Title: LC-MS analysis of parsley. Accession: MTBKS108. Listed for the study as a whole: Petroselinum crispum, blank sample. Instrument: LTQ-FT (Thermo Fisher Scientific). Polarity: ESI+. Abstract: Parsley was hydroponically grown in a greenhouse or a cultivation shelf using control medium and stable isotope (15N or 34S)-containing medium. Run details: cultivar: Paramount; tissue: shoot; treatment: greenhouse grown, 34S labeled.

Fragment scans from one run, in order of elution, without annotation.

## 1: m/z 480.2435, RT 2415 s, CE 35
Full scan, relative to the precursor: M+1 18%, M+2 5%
169.044 [4.1%]
172.999 [4.4%]
255.060 [5.9%]
295.251 [14.8%]
318.224 [6.7%]
331.219 [7.8%]
341.917 [4.8%]
348.374 [4.4%]
359.268 [4.2%]
366.315 [8.9%]
367.283 [6.4%]
375.190 [6.3%]
380.392 [4.6%]
437.466 [14.3%]
444.287 [5.5%]
445.013 [4.0%]
462.109 [100.0%]
463.150 [47.8%]

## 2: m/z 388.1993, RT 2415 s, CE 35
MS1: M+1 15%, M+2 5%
148.998 [33.0%]
167.194 [22.8%]
181.034 [34.4%]
197.040 [26.7%]
202.058 [30.7%]
208.045 [58.1%]
225.203 [91.6%]
226.000 [34.6%]
241.204 [32.7%]
271.187 [68.4%]
284.045 [20.8%]
286.234 [38.6%]
297.042 [42.2%]
299.094 [46.8%]
307.324 [68.1%]
327.799 [75.9%]
334.845 [44.6%]
340.176 [26.8%]
342.241 [48.6%]
344.093 [26.7%]
359.397 [43.2%]
360.408 [70.3%]
365.686 [66.6%]
369.937 [100.0%]
371.189 [38.6%]
372.146 [78.6%]
373.316 [36.4%]

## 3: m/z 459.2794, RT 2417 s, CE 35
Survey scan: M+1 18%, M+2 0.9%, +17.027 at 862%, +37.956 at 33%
132.938 [80.8%]
175.098 [10.1%]
177.051 [100.0%]
219.081 [4.2%]
221.085 [54.5%]
223.102 [7.3%]
239.142 [14.8%]
251.075 [5.4%]
265.020 [46.9%]
283.099 [16.9%]
309.196 [33.5%]
327.180 [17.2%]
353.122 [31.1%]
371.195 [71.8%]
397.290 [7.3%]
415.201 [74.6%]
436.763 [7.7%]
441.245 [24.9%]

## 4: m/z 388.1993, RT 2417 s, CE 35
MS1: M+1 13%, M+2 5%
151.053 [38.7%]
182.131 [13.2%]
185.076 [21.3%]
192.109 [17.2%]
202.245 [18.6%]
208.190 [17.2%]
212.792 [13.1%]
226.063 [39.3%]
227.192 [11.7%]
245.248 [100.0%]
279.782 [23.9%]
283.137 [15.7%]
308.128 [15.8%]
328.837 [62.8%]
341.039 [24.0%]
343.382 [22.6%]
345.312 [21.9%]
356.031 [22.5%]
360.298 [22.6%]
361.126 [19.9%]
370.282 [48.6%]

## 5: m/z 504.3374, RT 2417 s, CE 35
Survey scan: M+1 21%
177.066 [4.1%]
459.189 [100.0%]

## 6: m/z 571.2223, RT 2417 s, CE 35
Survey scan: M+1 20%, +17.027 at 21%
231.049 [22.8%]
237.070 [6.0%]
241.222 [8.8%]
248.930 [28.8%]
273.167 [7.7%]
300.333 [5.9%]
302.853 [9.3%]
355.927 [9.9%]
358.929 [26.8%]
364.819 [5.5%]
371.373 [14.5%]
373.321 [6.0%]
377.009 [33.7%]
379.246 [5.4%]
389.061 [25.1%]
395.048 [14.4%]
406.124 [8.8%]
406.959 [46.6%]
409.124 [8.8%]
424.735 [81.8%]
432.256 [16.9%]
448.293 [5.6%]
449.501 [69.1%]
450.302 [100.0%]
461.916 [5.9%]
496.979 [5.4%]
510.187 [7.4%]
512.197 [7.0%]
523.303 [7.4%]
527.411 [8.3%]
535.115 [17.7%]
540.388 [8.9%]
552.248 [34.0%]
553.231 [60.4%]
554.577 [14.3%]
561.334 [5.4%]

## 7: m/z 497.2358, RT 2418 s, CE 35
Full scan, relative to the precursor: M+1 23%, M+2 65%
182.009 [26.4%]
187.964 [6.1%]
255.917 [4.7%]
273.916 [4.1%]
297.162 [11.6%]
299.293 [8.4%]
305.198 [7.1%]
314.186 [22.4%]
315.256 [9.8%]
316.378 [10.9%]
323.269 [4.8%]
329.214 [8.2%]
332.353 [14.5%]
333.179 [29.9%]
334.317 [7.3%]
335.178 [13.6%]
351.042 [4.0%]
415.796 [4.8%]
421.212 [7.6%]
425.461 [4.9%]
448.919 [5.5%]
451.193 [14.7%]
460.420 [8.5%]
461.227 [8.9%]
462.176 [5.4%]
464.170 [4.9%]
469.263 [5.1%]
478.261 [47.3%]
479.211 [100.0%]

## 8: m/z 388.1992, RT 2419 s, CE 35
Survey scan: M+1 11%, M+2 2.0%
163.195 [12.5%]
226.064 [37.9%]
242.164 [16.1%]
274.345 [22.0%]
285.279 [17.3%]
317.226 [28.0%]
320.965 [13.7%]
327.192 [100.0%]
343.311 [48.5%]
353.045 [13.7%]
359.034 [30.3%]
360.297 [29.7%]
369.966 [20.7%]
371.360 [58.2%]

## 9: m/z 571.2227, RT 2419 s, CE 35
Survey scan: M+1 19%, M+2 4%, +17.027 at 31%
230.939 [23.1%]
259.014 [9.2%]
261.183 [7.9%]
303.034 [12.4%]
308.182 [7.5%]
311.283 [7.5%]
323.096 [12.0%]
325.254 [8.9%]
344.131 [11.8%]
358.777 [8.9%]
371.096 [15.5%]
373.208 [13.8%]
374.143 [15.2%]
377.168 [37.0%]
388.951 [47.7%]
394.437 [14.7%]
395.061 [18.6%]
406.094 [12.2%]
406.951 [20.7%]
423.494 [21.4%]
424.236 [31.6%]
424.992 [43.7%]
432.126 [13.0%]
448.714 [34.8%]
449.369 [52.6%]
450.274 [88.5%]
466.345 [11.1%]
470.934 [12.8%]
511.188 [7.2%]
523.219 [7.5%]
524.977 [8.3%]
534.534 [11.1%]
535.262 [27.2%]
552.585 [47.4%]
553.247 [100.0%]
561.735 [9.8%]

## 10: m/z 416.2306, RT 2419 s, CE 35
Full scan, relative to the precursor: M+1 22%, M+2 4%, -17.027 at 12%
184.007 [4.3%]
216.107 [100.0%]
235.267 [4.5%]
265.945 [8.4%]
287.141 [18.0%]
288.328 [8.0%]
321.052 [5.5%]
325.258 [10.5%]
335.027 [82.4%]
352.829 [65.7%]
360.356 [13.0%]
372.272 [16.4%]
374.169 [7.1%]
378.954 [4.3%]
381.142 [15.7%]
388.175 [7.2%]
389.223 [12.5%]
397.444 [13.7%]
398.102 [51.9%]
399.181 [32.6%]

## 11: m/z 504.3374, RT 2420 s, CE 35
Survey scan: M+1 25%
177.070 [4.4%]
459.218 [100.0%]

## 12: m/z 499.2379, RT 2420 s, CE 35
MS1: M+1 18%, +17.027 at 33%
182.046 [11.9%]
183.164 [5.3%]
319.156 [14.0%]
333.002 [4.5%]
335.187 [13.8%]
337.239 [12.1%]
455.252 [4.6%]
463.268 [10.5%]
481.151 [100.0%]
481.903 [6.0%]

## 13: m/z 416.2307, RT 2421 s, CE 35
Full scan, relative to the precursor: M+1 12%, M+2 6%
216.142 [47.3%]
287.991 [4.7%]
334.964 [100.0%]
339.103 [5.7%]
352.168 [17.7%]
353.039 [28.2%]
372.170 [9.6%]
398.288 [23.1%]
399.268 [13.7%]

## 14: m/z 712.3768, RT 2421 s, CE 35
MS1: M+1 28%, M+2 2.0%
235.047 [8.7%]
278.906 [4.2%]
323.047 [5.2%]
455.016 [6.9%]
497.083 [100.0%]
658.790 [16.7%]

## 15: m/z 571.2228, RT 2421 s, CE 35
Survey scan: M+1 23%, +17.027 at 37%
201.110 [4.7%]
230.921 [28.9%]
248.900 [33.5%]
304.033 [6.3%]
305.240 [8.4%]
307.218 [5.3%]
343.930 [14.9%]
353.091 [5.1%]
358.690 [8.1%]
371.302 [5.1%]
377.028 [26.2%]
388.838 [22.3%]
395.266 [15.6%]
406.234 [6.4%]
407.076 [34.7%]
408.047 [12.2%]
409.345 [14.2%]
424.334 [16.2%]
424.991 [79.2%]
432.368 [22.3%]
448.526 [10.4%]
449.374 [29.0%]
450.340 [100.0%]
517.987 [6.8%]
521.500 [5.0%]
525.312 [14.0%]
527.326 [23.7%]
532.755 [7.3%]
535.227 [27.5%]
536.076 [5.7%]
542.162 [8.6%]
552.670 [22.3%]
553.362 [81.0%]
557.922 [7.3%]
561.610 [9.7%]
562.475 [5.1%]

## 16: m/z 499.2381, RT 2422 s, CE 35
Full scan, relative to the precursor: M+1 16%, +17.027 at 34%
182.169 [14.9%]
319.162 [16.8%]
320.786 [9.5%]
322.972 [4.8%]
335.144 [20.0%]
337.022 [20.7%]
338.964 [4.4%]
445.288 [6.7%]
455.225 [4.1%]
463.227 [10.3%]
481.186 [100.0%]

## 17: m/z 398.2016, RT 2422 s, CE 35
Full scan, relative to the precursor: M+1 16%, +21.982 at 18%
129.995 [8.5%]
164.195 [13.9%]
164.935 [8.4%]
175.131 [6.8%]
185.160 [7.9%]
199.041 [7.3%]
203.066 [10.4%]
212.965 [5.3%]
218.984 [16.6%]
225.001 [10.4%]
239.965 [10.3%]
249.075 [7.9%]
254.992 [19.7%]
271.119 [10.4%]
275.113 [7.3%]
282.340 [7.4%]
290.305 [6.9%]
292.169 [6.4%]
295.151 [14.0%]
298.966 [11.8%]
310.171 [19.4%]
311.304 [8.3%]
317.365 [25.9%]
327.884 [7.3%]
336.216 [6.8%]
338.391 [8.0%]
353.056 [6.8%]
354.140 [57.5%]
355.672 [16.3%]
356.399 [5.7%]
362.449 [10.4%]
367.983 [9.8%]
370.226 [12.6%]
371.353 [12.9%]
380.044 [100.0%]
380.896 [14.9%]

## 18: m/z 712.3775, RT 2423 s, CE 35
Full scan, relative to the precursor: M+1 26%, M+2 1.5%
235.022 [6.8%]
278.891 [5.0%]
323.026 [4.5%]
454.984 [6.5%]
497.014 [100.0%]
659.071 [12.8%]

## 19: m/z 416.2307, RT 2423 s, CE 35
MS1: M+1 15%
216.191 [10.9%]
335.074 [100.0%]
352.260 [8.8%]
352.955 [18.3%]
398.044 [4.8%]
399.099 [10.7%]

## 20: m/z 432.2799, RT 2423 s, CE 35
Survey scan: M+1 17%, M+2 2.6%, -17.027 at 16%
341.201 [5.1%]
415.107 [100.0%]

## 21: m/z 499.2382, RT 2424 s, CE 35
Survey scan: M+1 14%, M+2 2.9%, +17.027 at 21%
182.061 [6.5%]
318.997 [6.7%]
320.719 [4.5%]
335.193 [20.9%]
336.266 [7.3%]
337.063 [6.9%]
338.404 [5.7%]
455.483 [5.9%]
463.310 [7.7%]
481.243 [100.0%]
489.874 [6.2%]

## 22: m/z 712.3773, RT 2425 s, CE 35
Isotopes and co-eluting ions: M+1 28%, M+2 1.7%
234.931 [6.7%]
278.920 [5.3%]
322.913 [5.3%]
455.131 [6.4%]
497.065 [100.0%]
658.930 [12.0%]

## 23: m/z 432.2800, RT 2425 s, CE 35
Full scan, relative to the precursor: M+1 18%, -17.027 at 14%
341.178 [5.3%]
415.159 [100.0%]

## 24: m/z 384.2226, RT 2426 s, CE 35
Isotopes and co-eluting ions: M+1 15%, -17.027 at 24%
174.075 [17.5%]
208.234 [17.1%]
214.067 [20.9%]
237.770 [15.2%]
253.978 [13.2%]
264.952 [13.0%]
268.080 [29.9%]
277.796 [54.0%]
282.182 [28.7%]
290.108 [34.3%]
294.018 [13.0%]
295.135 [62.7%]
297.300 [20.9%]
316.107 [13.0%]
322.222 [17.5%]
323.322 [10.8%]
325.209 [25.2%]
338.211 [23.1%]
339.044 [17.3%]
356.061 [20.9%]
363.169 [24.7%]
366.216 [100.0%]
368.899 [11.0%]
375.012 [24.3%]

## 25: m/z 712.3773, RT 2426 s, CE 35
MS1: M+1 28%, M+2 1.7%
234.902 [6.5%]
455.080 [5.6%]
497.050 [100.0%]
498.146 [13.4%]
659.014 [14.6%]

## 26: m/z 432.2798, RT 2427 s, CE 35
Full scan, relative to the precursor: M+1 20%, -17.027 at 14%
341.083 [4.4%]
415.166 [100.0%]

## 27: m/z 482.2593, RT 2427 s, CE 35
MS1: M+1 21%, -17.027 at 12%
153.020 [6.3%]
171.045 [41.6%]
237.170 [5.9%]
285.176 [4.3%]
295.119 [13.9%]
296.863 [4.7%]
302.026 [7.5%]
302.944 [6.6%]
320.223 [24.9%]
329.733 [4.8%]
331.302 [9.3%]
332.722 [17.4%]
333.375 [4.2%]
335.115 [4.8%]
341.268 [5.7%]
343.013 [5.5%]
359.384 [9.0%]
362.416 [4.7%]
392.296 [4.1%]
401.078 [25.3%]
408.788 [4.5%]
424.310 [6.0%]
425.213 [6.7%]
436.238 [7.3%]
443.192 [11.6%]
446.169 [29.3%]
447.151 [7.5%]
450.178 [5.7%]
451.327 [6.4%]
464.103 [100.0%]
465.305 [15.1%]

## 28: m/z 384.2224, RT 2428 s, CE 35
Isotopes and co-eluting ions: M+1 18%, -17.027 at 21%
159.122 [33.8%]
193.173 [15.1%]
194.236 [38.7%]
224.099 [21.4%]
248.969 [30.6%]
254.166 [38.8%]
269.883 [33.7%]
272.132 [29.0%]
293.188 [59.3%]
295.186 [26.1%]
318.370 [16.6%]
324.262 [46.7%]
338.030 [32.4%]
341.210 [29.1%]
342.318 [38.3%]
344.237 [52.9%]
354.042 [35.3%]
356.944 [32.4%]
360.827 [38.8%]
366.380 [100.0%]
374.701 [78.1%]

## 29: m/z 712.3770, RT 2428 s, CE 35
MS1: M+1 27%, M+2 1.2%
235.049 [6.7%]
322.984 [4.8%]
455.005 [5.8%]
497.102 [100.0%]
498.222 [18.5%]
658.996 [12.9%]

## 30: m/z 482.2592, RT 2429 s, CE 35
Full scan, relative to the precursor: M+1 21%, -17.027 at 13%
147.137 [4.8%]
153.010 [12.9%]
168.943 [6.6%]
170.879 [100.0%]
275.005 [4.8%]
285.063 [12.0%]
297.740 [5.6%]
303.053 [4.3%]
318.936 [5.0%]
320.186 [8.5%]
328.203 [4.4%]
331.911 [6.6%]
333.229 [9.8%]
335.330 [16.4%]
341.021 [11.3%]
345.161 [4.0%]
350.040 [11.3%]
359.063 [15.0%]
367.150 [4.9%]
373.282 [5.5%]
392.771 [6.8%]
401.037 [10.2%]
407.391 [4.8%]
418.211 [5.2%]
418.964 [7.7%]
420.451 [4.2%]
422.194 [5.4%]
423.194 [4.1%]
424.424 [17.7%]
425.337 [12.3%]
438.247 [5.5%]
446.297 [31.6%]
446.999 [10.6%]
464.172 [92.5%]
465.267 [15.1%]

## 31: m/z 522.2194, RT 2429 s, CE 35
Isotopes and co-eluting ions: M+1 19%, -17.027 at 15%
162.950 [4.9%]
180.991 [82.4%]
201.168 [5.0%]
219.170 [5.2%]
306.999 [5.2%]
315.122 [5.5%]
325.125 [24.5%]
333.152 [100.0%]
335.228 [4.1%]
342.721 [20.9%]
346.241 [11.0%]
351.152 [7.6%]
359.342 [4.2%]
360.156 [26.0%]
407.272 [22.1%]
478.330 [7.6%]
504.212 [23.3%]

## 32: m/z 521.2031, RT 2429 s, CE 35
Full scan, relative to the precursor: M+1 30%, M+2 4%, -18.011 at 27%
163.153 [31.4%]
216.944 [6.7%]
227.036 [14.3%]
245.213 [8.3%]
249.074 [5.0%]
251.003 [15.1%]
272.881 [18.4%]
295.230 [7.3%]
301.153 [6.5%]
305.058 [6.4%]
312.282 [7.4%]
315.320 [4.8%]
322.905 [8.9%]
329.069 [9.1%]
337.343 [4.4%]
339.223 [4.9%]
340.667 [7.7%]
341.275 [7.2%]
344.293 [19.8%]
345.234 [100.0%]
351.202 [5.4%]
359.318 [29.9%]
389.306 [10.3%]
393.283 [12.0%]
403.281 [5.4%]
407.087 [36.8%]
445.134 [15.7%]
459.209 [22.1%]
460.842 [13.6%]
472.527 [6.9%]
485.032 [12.3%]
489.127 [4.4%]
503.213 [75.4%]
504.358 [18.5%]
512.195 [6.5%]

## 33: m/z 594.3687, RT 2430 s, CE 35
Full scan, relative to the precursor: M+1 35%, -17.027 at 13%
577.191 [100.0%]

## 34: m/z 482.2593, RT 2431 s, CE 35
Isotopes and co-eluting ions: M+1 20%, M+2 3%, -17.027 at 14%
152.916 [6.1%]
171.013 [94.0%]
239.198 [7.6%]
267.064 [7.7%]
281.347 [4.8%]
315.152 [7.6%]
319.137 [5.8%]
320.087 [6.3%]
331.118 [7.3%]
332.182 [8.9%]
333.014 [4.7%]
333.685 [4.2%]
341.334 [5.7%]
358.432 [4.6%]
359.148 [18.1%]
367.142 [6.1%]
401.246 [7.1%]
410.089 [4.0%]
420.410 [6.3%]
424.365 [18.6%]
436.418 [5.1%]
446.023 [12.4%]
446.838 [8.3%]
451.482 [5.3%]
464.175 [100.0%]
465.143 [16.2%]
473.549 [10.5%]

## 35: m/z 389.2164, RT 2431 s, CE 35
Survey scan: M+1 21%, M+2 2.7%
147.006 [5.2%]
171.034 [5.2%]
173.210 [4.5%]
209.237 [4.7%]
213.023 [10.9%]
265.286 [4.3%]
266.857 [8.7%]
317.327 [12.0%]
327.140 [100.0%]
329.263 [6.5%]
336.347 [6.9%]
343.082 [69.5%]
345.392 [6.2%]
361.121 [8.1%]
371.176 [79.6%]
371.994 [9.3%]
380.300 [10.8%]

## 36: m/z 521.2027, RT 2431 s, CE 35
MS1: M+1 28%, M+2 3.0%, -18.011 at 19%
161.193 [18.7%]
163.015 [66.7%]
237.125 [6.1%]
251.007 [20.6%]
252.154 [27.8%]
293.110 [5.6%]
294.973 [5.4%]
304.901 [11.2%]
308.982 [6.7%]
313.272 [10.5%]
322.177 [6.1%]
323.018 [18.8%]
325.330 [5.6%]
327.950 [6.4%]
335.394 [6.5%]
339.276 [7.1%]
341.408 [13.9%]
345.140 [69.4%]
355.128 [4.6%]
357.823 [11.1%]
359.172 [52.2%]
389.258 [25.2%]
394.874 [8.1%]
406.286 [9.6%]
407.268 [37.3%]
413.795 [5.1%]
455.853 [5.9%]
459.384 [12.5%]
461.433 [9.0%]
468.940 [8.2%]
475.073 [4.6%]
476.158 [4.9%]
477.262 [5.3%]
486.330 [11.0%]
502.256 [11.0%]
503.277 [100.0%]

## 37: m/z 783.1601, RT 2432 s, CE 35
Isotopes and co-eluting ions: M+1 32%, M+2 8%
287.163 [27.8%]
329.052 [5.1%]
517.245 [6.9%]
535.081 [100.0%]
577.075 [4.5%]

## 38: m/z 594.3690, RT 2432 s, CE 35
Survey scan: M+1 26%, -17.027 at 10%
577.233 [100.0%]

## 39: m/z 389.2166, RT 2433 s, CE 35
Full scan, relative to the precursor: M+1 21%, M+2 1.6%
126.948 [20.0%]
137.072 [4.4%]
140.838 [7.8%]
167.094 [11.2%]
175.878 [4.4%]
177.031 [6.6%]
189.164 [5.2%]
194.180 [15.5%]
209.057 [14.4%]
215.194 [4.7%]
222.064 [12.4%]
224.090 [10.9%]
266.983 [13.4%]
285.098 [10.3%]
293.180 [16.9%]
296.897 [5.9%]
300.221 [4.9%]
307.847 [13.9%]
327.212 [76.5%]
328.771 [25.0%]
331.924 [10.7%]
341.271 [6.3%]
343.111 [79.5%]
345.076 [37.3%]
357.195 [4.4%]
361.146 [13.2%]
371.214 [100.0%]
372.255 [8.5%]
374.975 [7.5%]

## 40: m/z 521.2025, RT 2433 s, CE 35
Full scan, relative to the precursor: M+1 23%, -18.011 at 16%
163.100 [64.3%]
202.195 [4.7%]
212.963 [10.9%]
231.146 [15.7%]
232.858 [6.5%]
244.197 [5.0%]
250.963 [10.2%]
252.252 [24.1%]
273.095 [13.5%]
288.220 [6.2%]
315.159 [10.7%]
341.221 [6.1%]
342.091 [10.7%]
344.205 [11.3%]
345.180 [29.1%]
359.040 [28.8%]
371.100 [5.8%]
380.262 [4.8%]
385.247 [7.2%]
389.081 [9.0%]
392.298 [7.4%]
393.482 [10.1%]
407.326 [64.4%]
416.073 [8.0%]
432.077 [4.7%]
445.172 [10.4%]
461.141 [13.1%]
463.515 [7.9%]
474.113 [7.7%]
483.018 [9.5%]
485.310 [10.7%]
503.071 [100.0%]
504.152 [17.0%]
505.194 [6.5%]
512.177 [17.5%]
512.840 [19.1%]
